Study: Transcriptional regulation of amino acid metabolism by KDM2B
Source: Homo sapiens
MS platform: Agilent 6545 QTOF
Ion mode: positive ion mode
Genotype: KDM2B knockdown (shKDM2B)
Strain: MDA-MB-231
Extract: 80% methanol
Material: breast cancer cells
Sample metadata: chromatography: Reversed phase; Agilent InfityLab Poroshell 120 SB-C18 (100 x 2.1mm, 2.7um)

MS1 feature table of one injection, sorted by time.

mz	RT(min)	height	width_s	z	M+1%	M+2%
229.1986	17.75	2.3e5	85	-	-	-
269.2578	17.75	2.2e5	8	-	-	-
600.4126	17.75	2.1e5	52	-	-	-
738.5477	17.75	1.7e5	18	-	-	-
702.5339	17.76	1.1e6	9	1	41	10
641.4822	17.76	2.0e5	7	1	31	-
394.3523	17.78	7.9e5	11	1	21	-
685.4336	17.78	2.0e5	22	1	46	-
736.5431	17.79	1.3e6	16	1	47	-
764.5720	17.79	6.4e5	16	1	51	16
746.5598	17.79	4.2e5	9	1	53	-
750.5557	17.79	3.7e5	22	1	56	21
381.3833	17.79	3.1e5	6	-	-	-
439.3816	17.79	2.5e5	11	-	-	-
790.5880	17.79	1.8e5	10	1	60	-
482.4052	17.80	1.4e6	10	1	30	-
309.2894	17.80	5.6e5	10	-	-	-
86.0968	17.81	5.5e5	204	-	-	-
200.1641	17.81	5.0e5	6	-	-	-
509.4041	17.81	1.9e5	8	-	-	-
550.6271	17.82	2.4e5	8	1	43	-
390.3124	17.82	2.2e5	5	-	-	-
571.4603	17.83	1.6e6	10	1	19	-
468.4583	17.83	4.3e5	29	-	-	-
594.6006	17.83	4.0e5	62	-	-	-
375.3099	17.83	2.8e5	3	-	-	-
346.2940	17.83	2.8e5	10	-	-	-
330.2994	17.83	2.8e5	11	-	-	-
401.3804	17.83	2.0e5	29	-	-	-
385.4139	17.83	1.8e5	4	-	-	-
269.2466	17.87	2.0e5	6	-	-	-
301.3202	17.88	3.4e5	4	-	-	-
356.3508	17.89	1.4e6	5	1	23	-
522.3506	17.89	7.5e5	8	1	41	-
477.2916	17.89	4.7e5	8	-	-	-
550.3819	17.89	3.9e5	8	1	31	-
297.2785	17.89	2.0e5	18	-	-	-
242.2106	17.90	4.0e5	65	-	-	-
299.2571	17.92	1.4e6	4	-	-	-
316.2841	17.92	1.3e6	4	1	19	-
281.2465	17.92	5.3e5	6	1	19	-
354.3352	17.92	4.8e5	6	1	28	-
321.2389	17.92	2.7e5	4	-	-	-
572.5313	17.94	2.2e5	34	-	-	-
582.5914	17.95	1.4e6	18	-	-	-
331.2474	17.95	1.2e6	29	-	-	-
470.4742	17.95	4.7e5	36	1	36	-
509.5035	17.95	4.3e5	15	1	42	-
89.1158	17.95	4.2e5	216	-	-	-
429.4395	17.95	2.3e5	52	-	-	-
904.8218	17.95	1.7e5	61	1	39	-
353.3411	17.96	4.1e5	4	-	-	-
370.3666	17.96	3.5e5	6	-	-	-
371.3694	17.96	2.7e5	33	-	-	-
200.1641	17.99	1.5e6	5	1	12	-
216.1587	17.99	4.4e5	5	-	-	-
123.0551	17.99	3.6e5	13	-	-	-
215.1637	17.99	2.0e5	4	-	-	-
447.3454	18.00	1.1e6	14	1	34	-
116.1434	18.00	9.6e5	49	-	-	-
434.3343	18.00	9.6e5	37	1	16	-
444.4229	18.00	8.4e5	88	-	-	-
583.5963	18.00	5.9e5	18	1	20	-
706.6000	18.00	5.7e5	57	-	-	-
539.5414	18.00	5.4e5	23	-	-	-
349.2585	18.00	3.3e5	31	-	-	-
403.3527	18.00	3.3e5	5	1	39	-
586.3976	18.00	3.2e5	76	-	-	-
862.7520	18.00	2.6e5	57	-	-	-
520.4360	18.00	2.5e5	13	-	-	-
450.3570	18.00	1.7e5	44	-	-	-
205.1615	18.00	1.7e5	55	-	-	-
730.4523	18.01	1.9e5	3	1	43	-
401.3803	18.02	2.2e5	22	-	-	-
788.6089	18.03	7.8e5	8	1	39	13
386.3052	18.03	3.8e5	4	-	-	-
400.3771	18.03	2.6e5	8	-	-	-
863.7557	18.03	1.9e5	55	-	-	-
385.3492	18.04	1.7e5	36	-	-	-
376.3411	18.06	6.8e5	5	1	23	-
902.8194	18.06	5.2e5	57	1	79	-
504.4442	18.06	3.8e5	34	-	-	-
374.3065	18.06	3.8e5	4	-	-	-
405.2990	18.06	3.6e5	27	-	-	-
545.4766	18.06	2.9e5	53	-	-	-
431.2075	18.06	2.0e5	5	-	-	-
103.1312	18.07	1.5e6	226	-	-	-
559.4920	18.07	1.4e6	52	1	44	10
476.4119	18.07	1.2e6	54	-	-	-
585.5438	18.07	1.2e6	53	1	50	-
671.5632	18.07	9.9e5	45	1	55	21
478.3881	18.07	8.8e5	39	-	-	-
527.4661	18.07	5.7e5	32	1	39	-
571.5283	18.07	5.1e5	33	-	-	-
506.4197	18.07	4.0e5	45	1	36	-
239.2360	18.07	3.4e5	5	-	-	-
760.5824	18.07	3.1e5	56	-	-	-
707.6030	18.07	3.1e5	56	-	-	-
436.4329	18.07	2.8e5	47	-	-	-
324.3251	18.07	2.6e5	6	-	-	-
734.6318	18.07	2.6e5	41	-	-	-
258.2785	18.07	2.5e5	101	-	-	-
928.8362	18.08	3.4e5	39	1	74	-
536.1638	18.08	2.4e5	8	1	39	31
409.3855	18.09	3.0e5	97	1	32	-
270.2784	18.09	1.8e5	5	-	-	-
226.9510	18.09	1.8e5	13	-	-	-
282.2782	18.10	1.1e6	5	-	-	-
509.3725	18.10	2.2e5	6	1	41	-
408.3672	18.11	4.0e5	13	-	-	-
452.3929	18.14	7.9e5	13	-	-	-
628.1940	18.14	2.5e5	4	1	64	46
479.3921	18.15	3.3e5	39	-	-	-
332.3306	18.15	3.1e5	16	-	-	-
445.4247	18.15	2.7e5	86	-	-	-
269.2468	18.15	1.8e5	4	-	-	-
628.4999	18.16	9.3e5	6	1	38	8
94.0654	18.16	3.0e5	352	-	-	-
716.5511	18.16	2.1e5	6	1	33	-
354.3352	18.17	3.5e5	5	-	-	-
116.0706	18.18	8.2e5	6	-	-	-
441.4106	18.18	4.0e5	62	-	-	-
122.9746	18.18	3.7e5	13	-	-	-
610.6248	18.21	8.5e5	29	-	-	-
477.4148	18.21	3.4e5	57	-	-	-
638.6555	18.21	2.9e5	41	1	48	-
165.9875	18.21	1.7e5	5	-	-	-
475.2969	18.22	1.0e6	14	1	32	-
492.3233	18.22	6.6e5	12	-	-	-
761.5877	18.22	1.7e5	55	-	-	-
659.4811	18.22	1.6e5	7	2	76	-
318.2996	18.24	3.6e5	6	-	-	-
637.4680	18.24	1.9e5	9	2	63	-
323.2552	18.24	1.7e5	6	-	-	-
571.4279	18.25	2.4e5	6	2	71	-
493.3272	18.25	1.7e5	13	-	-	-
366.3717	18.27	1.7e6	11	1	24	3
331.2473	18.27	1.1e6	16	-	-	-
548.3851	18.27	3.3e5	14	-	-	-
453.3964	18.27	2.4e5	13	-	-	-
615.4551	18.27	1.9e5	7	-	-	-
344.2248	18.28	6.5e5	27	1	22	11
567.5730	18.28	3.5e5	26	-	-	-
349.2585	18.28	2.9e5	17	-	-	-
593.4404	18.28	2.4e5	9	2	67	-
549.4156	18.28	2.0e5	11	2	75	-
520.3550	18.29	4.6e5	11	1	31	-
611.6280	18.29	4.0e5	29	-	-	-
587.5474	18.29	3.0e5	38	-	-	-
371.3148	18.29	2.7e5	3	-	-	-
388.3407	18.29	1.6e5	12	-	-	-
403.2494	18.32	6.0e5	8	1	24	42
489.3117	18.32	1.8e5	6	1	32	-
355.2512	18.34	6.4e5	8	1	20	-
589.5587	18.34	4.6e5	92	-	-	-
387.2774	18.34	4.5e5	8	-	-	-
846.6490	18.34	3.7e5	8	1	54	13
371.2231	18.34	2.6e5	4	1	22	29
632.5619	18.34	2.0e5	8	1	48	-
414.2506	18.34	1.8e5	8	-	-	-
401.3399	18.35	5.2e5	5	1	28	-
369.2303	18.35	2.0e5	8	-	-	-
297.2784	18.36	4.2e5	6	1	24	-
369.3513	18.36	2.9e5	12	1	28	-
315.2887	18.36	2.2e5	6	-	-	-
270.2781	18.37	4.6e5	5	-	-	-
328.3206	18.38	2.3e5	6	1	24	-
405.2984	18.38	1.9e5	16	-	-	-
283.2624	18.39	1.1e6	6	1	17	-
300.2884	18.39	3.1e5	6	1	26	-
658.5240	18.42	1.8e5	13	1	42	-
308.2936	18.46	3.2e5	6	1	26	-
408.3671	18.46	1.7e5	7	-	-	-
588.5554	18.50	1.0e6	107	-	-	-
167.9823	18.51	1.7e5	39	-	-	-
190.0383	18.52	2.7e5	29	-	-	-
83.0608	18.56	1.9e5	48	-	-	-
213.1845	18.56	1.8e5	13	-	-	-
88.9913	18.56	1.7e5	13	-	-	-
177.0064	18.57	9.3e5	32	-	-	-
374.3257	18.57	3.4e5	8	1	33	-
246.9429	18.57	2.8e5	22	-	-	-
171.0090	18.58	2.9e5	8	-	-	-
278.9690	18.58	2.7e5	25	-	-	-
144.9804	18.60	2.6e5	31	-	-	-
84.9601	18.62	1.1e6	38	-	-	-
103.0067	18.62	7.3e5	31	-	-	-
125.9860	18.62	7.1e5	33	-	-	-
153.0047	18.62	7.0e5	38	-	-	-
143.9587	18.62	2.1e5	143	-	-	-
294.9191	18.62	1.9e5	20	-	-	-
209.0326	18.62	1.8e5	33	-	-	-
262.9156	18.63	1.8e5	51	-	-	-
138.9830	18.64	3.5e5	29	-	-	-
120.9792	18.66	1.5e6	150	-	-	-
177.9802	18.66	8.7e5	218	-	-	-
199.0107	18.66	7.2e5	171	1	6	43
184.9850	18.66	3.4e5	285	-	-	-
208.0109	18.66	3.1e5	194	-	-	-
162.0054	18.67	2.1e5	38	-	-	-
